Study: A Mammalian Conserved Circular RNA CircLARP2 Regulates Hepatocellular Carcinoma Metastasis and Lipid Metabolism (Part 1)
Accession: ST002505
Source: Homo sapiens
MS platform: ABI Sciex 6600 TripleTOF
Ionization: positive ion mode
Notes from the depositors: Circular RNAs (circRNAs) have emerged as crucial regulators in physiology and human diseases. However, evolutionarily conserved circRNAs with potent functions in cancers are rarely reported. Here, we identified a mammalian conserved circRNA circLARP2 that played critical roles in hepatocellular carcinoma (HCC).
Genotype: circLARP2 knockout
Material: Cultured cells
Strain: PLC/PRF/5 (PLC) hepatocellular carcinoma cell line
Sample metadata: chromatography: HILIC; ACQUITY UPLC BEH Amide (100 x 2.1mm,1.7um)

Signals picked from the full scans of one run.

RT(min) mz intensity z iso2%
4.84 822.774 6.2e4 1 71
4.84 532.842 5.7e4 1 12
4.84 920.752 4.0e4 1 71
4.84 1018.730 2.1e4 1 93
4.85 234.916 2.3e6 1 20
4.85 332.893 1.6e6 1 24
4.85 336.889 3.8e4 1 8
4.86 136.939 9.2e5 1 13
4.88 238.913 2.9e4 - -
4.89 589.878 6.8e4 1 52
4.89 295.947 6.5e4 - -
4.89 453.944 6.3e4 1 31
4.89 487.927 4.2e4 1 39
4.89 687.863 3.7e4 - -
4.89 491.901 2.7e4 1 44
4.89 393.924 2.5e4 - -
4.89 355.968 2.3e4 1 29
4.90 257.991 3.2e5 1 14
4.90 389.951 2.0e5 1 26
4.90 291.974 1.8e5 1 21
4.90 683.880 1.8e5 1 43
4.90 585.903 1.3e5 1 40
4.90 740.936 2.3e4 1 63
4.91 193.997 3.3e5 1 13
4.91 447.006 2.3e4 1 32
4.92 610.849 1.2e5 1 42
4.92 512.871 1.2e5 1 35
4.92 667.905 4.6e4 1 49
4.92 165.053 3.1e4 1 -
4.92 136.075 2.8e4 - -
4.92 708.825 2.1e4 - -
4.92 573.899 2.0e4 1 -
4.93 414.895 1.1e5 1 29
4.93 373.977 9.3e4 1 21
4.93 569.927 4.3e4 1 38
4.93 182.080 3.8e4 1 -
4.93 651.934 3.2e4 - -
4.93 471.953 2.9e4 1 -
4.93 437.969 2.8e4 - -
4.93 276.001 2.6e4 - -
4.93 692.850 2.0e4 - -
4.94 218.943 4.1e5 1 14
4.94 316.920 3.5e5 1 19
4.94 578.901 1.2e5 1 31
4.94 496.898 1.2e5 1 -
4.94 594.875 1.1e5 - -
4.94 398.922 8.0e4 1 20
4.94 358.002 7.7e4 1 16
4.94 553.954 3.8e4 - -
4.94 635.958 3.5e4 - -
4.94 537.980 3.5e4 - -
4.94 596.871 3.4e4 - -
4.94 676.874 3.1e4 - -
4.94 421.996 2.0e4 - -
4.96 300.946 3.5e5 1 12
4.96 562.927 1.9e5 1 20
4.96 480.924 1.5e5 1 19
4.96 242.078 1.3e5 1 11
4.96 382.947 7.4e4 1 16
4.96 644.928 7.0e4 - -
4.96 178.024 5.8e4 1 8
4.96 183.004 5.5e4 1 8
4.96 660.902 4.2e4 - -
4.96 619.981 3.6e4 - -
4.96 604.011 3.3e4 1 -
4.96 522.007 3.1e4 - -
4.96 242.019 3.1e4 - -
4.97 546.953 2.7e5 1 11
4.97 204.122 2.0e5 1 -
4.97 464.951 1.8e5 1 -
4.97 628.955 9.8e4 1 14
4.97 342.028 6.7e4 - -
4.97 226.045 4.8e4 1 -
4.97 726.932 3.8e4 - -
4.97 808.936 3.0e4 - -
4.97 506.031 2.4e4 - -
4.97 890.939 2.2e4 - -
4.97 406.022 2.1e4 - -
4.98 284.971 6.4e5 1 6
4.98 448.976 3.3e5 1 8
4.98 202.968 3.2e5 1 7
4.98 366.975 9.2e4 1 8
4.98 710.957 7.0e4 1 17
4.98 162.049 5.8e4 1 -
4.98 120.965 5.4e4 - -
4.98 792.962 4.5e4 1 19
4.98 588.035 3.8e4 1 -
4.98 874.965 3.8e4 1 17
4.98 956.969 2.1e4 - -
4.99 530.980 5.1e5 1 8
4.99 612.982 1.9e5 1 9
4.99 694.984 1.4e5 1 11
4.99 226.104 1.1e5 1 -
4.99 858.992 9.5e4 1 12
4.99 776.987 8.9e4 1 13
4.99 326.054 6.4e4 1 -
4.99 167.030 5.6e4 - -
4.99 572.061 5.2e4 1 5
4.99 940.993 4.3e4 1 -
4.99 1022.995 3.4e4 1 17
4.99 390.049 2.8e4 - -
4.99 490.058 2.6e4 - -
5.00 265.111 1.2e5 1 6
5.00 308.106 4.3e4 1 -
5.00 554.114 2.3e4 1 -
5.00 144.047 2.2e4 - -
5.00 494.033 2.0e4 - -
5.01 122.071 3.7e4 1 -
5.01 205.067 2.8e4 1 -
5.09 324.039 3.0e5 1 -
5.09 570.046 2.1e5 1 -
5.09 160.033 1.4e5 1 -
5.09 488.044 1.0e5 1 -
5.09 652.047 1.0e5 1 -
5.09 734.053 7.6e4 1 -
5.09 898.056 5.9e4 1 -
5.09 816.054 5.8e4 1 -
5.09 980.059 3.3e4 1 -
5.09 1062.062 2.6e4 1 15
5.09 406.041 2.5e4 - -
5.09 242.036 2.2e4 1 -
5.09 379.080 2.1e4 1 -
5.09 870.536 2.1e4 1 -
5.10 268.998 4.5e6 - -
5.10 652.052 9.1e4 1 -
5.11 351.000 3.5e5 - -
5.11 187.998 7.6e4 - -
5.11 435.008 5.2e4 - -
5.11 763.019 4.4e4 - -
5.12 599.012 5.8e4 1 -
5.15 770.011 3.6e4 1 -
5.16 584.026 1.9e5 1 5
5.16 502.022 1.4e5 1 3
5.16 666.030 1.4e5 1 5
5.16 338.018 1.3e5 1 -
5.16 748.033 1.2e5 1 5
5.16 830.032 7.3e4 1 7
5.16 174.012 6.6e4 - -
5.16 420.021 6.5e4 1 -
5.16 912.036 6.1e4 1 7
5.16 256.015 4.7e4 - -
5.16 606.007 4.1e4 - -
5.16 688.010 4.0e4 1 -
5.16 277.998 3.9e4 - -
5.16 994.042 3.6e4 1 7
5.16 852.016 3.3e4 1 9
5.16 877.527 3.1e4 1 -
5.16 918.527 3.0e4 2 -
5.16 795.524 3.0e4 1 -
5.16 836.529 2.8e4 2 -
5.16 1076.046 2.5e4 1 9
5.16 934.015 2.3e4 1 13
5.16 524.009 2.3e4 - -
5.16 754.525 2.2e4 2 -
5.16 1000.527 2.2e4 1 -
5.16 959.527 2.2e4 1 -
5.16 713.517 2.1e4 - -
5.16 1041.533 2.1e4 - -
5.16 442.000 2.0e4 - -
5.17 524.002 2.9e4 - -
5.19 966.022 1.3e5 1 -
5.19 1048.024 1.1e5 1 -
5.19 845.023 6.9e4 1 5
5.19 925.524 5.8e4 1 -
5.19 1007.527 5.0e4 1 4
5.19 1089.529 5.0e4 - -
5.19 1171.531 4.4e4 1 -
5.19 352.002 3.7e4 - -
5.19 1009.028 3.5e4 - -
5.19 1116.367 2.0e4 1 -
5.20 802.016 1.6e5 - -
5.20 720.012 7.5e4 1 -
5.20 884.521 7.0e4 1 -
5.20 802.516 6.0e4 1 -
5.20 720.512 2.8e4 2 -
5.20 638.009 2.2e4 - -
5.20 1034.358 2.1e4 1 -
5.20 1061.694 2.0e4 1 -
5.21 1171.030 1.7e5 - -
5.22 843.019 1.4e6 - -
5.22 925.022 7.7e5 - -
5.22 1007.025 6.3e5 1 -
5.24 680.014 2.3e5 1 -
5.24 731.991 2.7e4 1 -
5.24 813.997 2.3e4 1 -
5.24 895.996 2.3e4 - -
5.24 854.995 2.1e4 1 -
5.25 1048.527 5.3e4 - -
5.25 803.016 2.6e4 - -
5.25 1143.697 2.1e4 1 -
5.26 761.016 1.2e6 1 -
5.26 434.007 2.5e5 - -
5.26 844.021 2.2e5 - -
5.26 1172.031 4.8e4 1 5
5.27 1089.028 2.6e5 1 -
5.27 884.019 1.5e5 1 3
5.27 926.024 1.4e5 1 -
5.27 1130.026 7.0e4 1 5
5.27 843.517 5.4e4 1 -
5.27 1130.528 4.4e4 - -
